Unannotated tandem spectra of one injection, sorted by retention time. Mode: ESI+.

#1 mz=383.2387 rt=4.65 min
mz:150.8764, abundance:39 | mz:175.0714, abundance:38 | mz:175.1478, abundance:42 | mz:207.1353, abundance:43
mz:209.0245, abundance:46 | mz:270.1827, abundance:52 | mz:273.1448, abundance:47 | mz:281.1331, abundance:44
mz:283.0853, abundance:41 | mz:284.1963, abundance:67 | mz:307.2417, abundance:42 | mz:328.2288, abundance:51
mz:345.8633, abundance:40 | mz:354.2404, abundance:76 | mz:355.2089, abundance:40 | mz:368.2553, abundance:100
mz:371.2391, abundance:74 | mz:383.2342, abundance:82

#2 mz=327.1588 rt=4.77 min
mz:135.1194, abundance:7 | mz:137.0596, abundance:12 | mz:141.0763, abundance:6 | mz:173.1433, abundance:7
mz:209.1022, abundance:6 | mz:213.1364, abundance:7 | mz:231.1690, abundance:7 | mz:237.2240, abundance:10
mz:246.1972, abundance:8 | mz:251.1687, abundance:6 | mz:275.1386, abundance:10 | mz:277.1807, abundance:32
mz:278.1866, abundance:10 | mz:279.2343, abundance:6 | mz:281.1866, abundance:7 | mz:283.0107, abundance:6
mz:299.1636, abundance:7 | mz:327.1551, abundance:100

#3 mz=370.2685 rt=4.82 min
mz:113.0167, abundance:14 | mz:195.0601, abundance:24 | mz:245.1055, abundance:14 | mz:254.1832, abundance:18
mz:262.1239, abundance:14 | mz:283.1870, abundance:21 | mz:283.2084, abundance:22 | mz:295.1888, abundance:42
mz:296.1920, abundance:20 | mz:301.2121, abundance:17 | mz:313.2125, abundance:23 | mz:328.1662, abundance:21
mz:351.2475, abundance:37 | mz:359.2606, abundance:14 | mz:364.2868, abundance:17 | mz:367.2481, abundance:14
mz:368.2482, abundance:27 | mz:370.2670, abundance:100

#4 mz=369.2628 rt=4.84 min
mz:135.0803, abundance:5 | mz:144.0995, abundance:6 | mz:157.1227, abundance:5 | mz:189.1292, abundance:5
mz:207.1099, abundance:5 | mz:253.1745, abundance:10 | mz:254.1903, abundance:8 | mz:255.1941, abundance:7
mz:269.1754, abundance:9 | mz:281.1535, abundance:6 | mz:289.1674, abundance:9 | mz:295.1866, abundance:19
mz:297.1844, abundance:7 | mz:327.1733, abundance:5 | mz:351.2491, abundance:6 | mz:367.2022, abundance:7
mz:367.2397, abundance:11 | mz:369.2608, abundance:100

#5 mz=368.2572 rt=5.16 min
mz:119.0859, abundance:9 | mz:140.0591, abundance:8 | mz:147.0818, abundance:10 | mz:154.1305, abundance:9
mz:193.0826, abundance:8 | mz:195.1067, abundance:9 | mz:221.1810, abundance:8 | mz:231.1718, abundance:14
mz:288.1001, abundance:8 | mz:294.1448, abundance:11 | mz:295.1663, abundance:12 | mz:319.0789, abundance:9
mz:327.2362, abundance:8 | mz:329.1111, abundance:8 | mz:350.2521, abundance:9 | mz:352.2403, abundance:9
mz:366.2943, abundance:29 | mz:368.2547, abundance:100

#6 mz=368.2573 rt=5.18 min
mz:117.0703, abundance:5 | mz:181.1191, abundance:5 | mz:205.1436, abundance:5 | mz:220.9337, abundance:9
mz:223.1122, abundance:5 | mz:247.1661, abundance:4 | mz:272.1424, abundance:5 | mz:275.1945, abundance:9
mz:290.1578, abundance:5 | mz:292.2045, abundance:5 | mz:334.0655, abundance:5 | mz:343.1849, abundance:5
mz:345.2528, abundance:4 | mz:351.2652, abundance:5 | mz:361.1262, abundance:5 | mz:366.2008, abundance:6
mz:366.2955, abundance:10 | mz:368.2564, abundance:100

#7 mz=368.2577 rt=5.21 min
mz:130.0821, abundance:5 | mz:139.1139, abundance:6 | mz:183.1390, abundance:6 | mz:191.1516, abundance:7
mz:195.0262, abundance:5 | mz:198.0957, abundance:6 | mz:234.1623, abundance:5 | mz:261.2345, abundance:6
mz:275.2079, abundance:7 | mz:318.0276, abundance:6 | mz:325.1703, abundance:8 | mz:327.1968, abundance:6
mz:342.1608, abundance:6 | mz:350.2672, abundance:6 | mz:351.2550, abundance:6 | mz:352.2741, abundance:7
mz:358.1634, abundance:7 | mz:368.2547, abundance:100

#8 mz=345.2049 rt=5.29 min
mz:109.1007, abundance:16 | mz:126.0975, abundance:17 | mz:133.1010, abundance:24 | mz:135.1195, abundance:17
mz:149.1351, abundance:28 | mz:159.1186, abundance:43 | mz:173.1321, abundance:28 | mz:186.1438, abundance:19
mz:187.1461, abundance:37 | mz:189.1604, abundance:18 | mz:191.1771, abundance:18 | mz:203.1815, abundance:21
mz:209.1455, abundance:17 | mz:229.1963, abundance:28 | mz:271.2393, abundance:24 | mz:289.2557, abundance:26
mz:330.2804, abundance:18 | mz:345.2038, abundance:100

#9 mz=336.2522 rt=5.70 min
mz:136.0765, abundance:13 | mz:138.0642, abundance:12 | mz:144.1279, abundance:12 | mz:150.0877, abundance:18
mz:151.0720, abundance:18 | mz:164.9770, abundance:10 | mz:165.1111, abundance:41 | mz:180.0971, abundance:21
mz:185.0942, abundance:10 | mz:194.1169, abundance:19 | mz:195.1134, abundance:10 | mz:204.0930, abundance:14
mz:220.1289, abundance:37 | mz:252.0842, abundance:11 | mz:258.2777, abundance:16 | mz:318.2410, abundance:28
mz:334.2144, abundance:13 | mz:336.2485, abundance:100

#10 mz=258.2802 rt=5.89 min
mz:107.0839, abundance:9 | mz:111.1161, abundance:8 | mz:119.0877, abundance:8 | mz:165.1638, abundance:10
mz:166.1691, abundance:8 | mz:169.0772, abundance:8 | mz:179.1087, abundance:9 | mz:186.0758, abundance:8
mz:188.0903, abundance:8 | mz:189.1609, abundance:17 | mz:207.1777, abundance:9 | mz:216.1134, abundance:8
mz:227.0718, abundance:9 | mz:234.1197, abundance:8 | mz:252.9608, abundance:7 | mz:256.2548, abundance:8
mz:256.2963, abundance:13 | mz:258.2796, abundance:100

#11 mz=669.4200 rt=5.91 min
mz:220.0932, abundance:11 | mz:235.1013, abundance:7 | mz:244.0626, abundance:8 | mz:249.1414, abundance:8
mz:256.1199, abundance:8 | mz:285.1654, abundance:8 | mz:291.1318, abundance:9 | mz:333.3167, abundance:7
mz:347.0786, abundance:7 | mz:378.1186, abundance:7 | mz:399.0678, abundance:9 | mz:429.1270, abundance:8
mz:536.2734, abundance:10 | mz:538.1094, abundance:8 | mz:612.3810, abundance:7 | mz:627.8193, abundance:8
mz:667.4178, abundance:17 | mz:669.4180, abundance:100

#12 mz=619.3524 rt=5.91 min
mz:151.1504, abundance:9 | mz:181.1192, abundance:12 | mz:201.1129, abundance:8 | mz:225.1176, abundance:9
mz:303.1975, abundance:9 | mz:404.2293, abundance:8 | mz:421.2012, abundance:11 | mz:421.2250, abundance:13
mz:436.2063, abundance:8 | mz:448.2854, abundance:13 | mz:492.7359, abundance:8 | mz:497.7498, abundance:9
mz:530.3018, abundance:54 | mz:531.3066, abundance:25 | mz:532.2974, abundance:11 | mz:558.2488, abundance:8
mz:617.1382, abundance:8 | mz:619.3490, abundance:100

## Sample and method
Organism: Cyanobacteria
Mass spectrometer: maXis
Study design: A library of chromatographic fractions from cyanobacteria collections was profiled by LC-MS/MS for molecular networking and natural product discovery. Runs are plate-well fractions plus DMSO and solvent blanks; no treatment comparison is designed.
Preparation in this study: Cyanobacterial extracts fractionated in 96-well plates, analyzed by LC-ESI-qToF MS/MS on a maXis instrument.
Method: LC-ESI-qToF MS/MS, maXis
Project: Cyanobacteria
Repository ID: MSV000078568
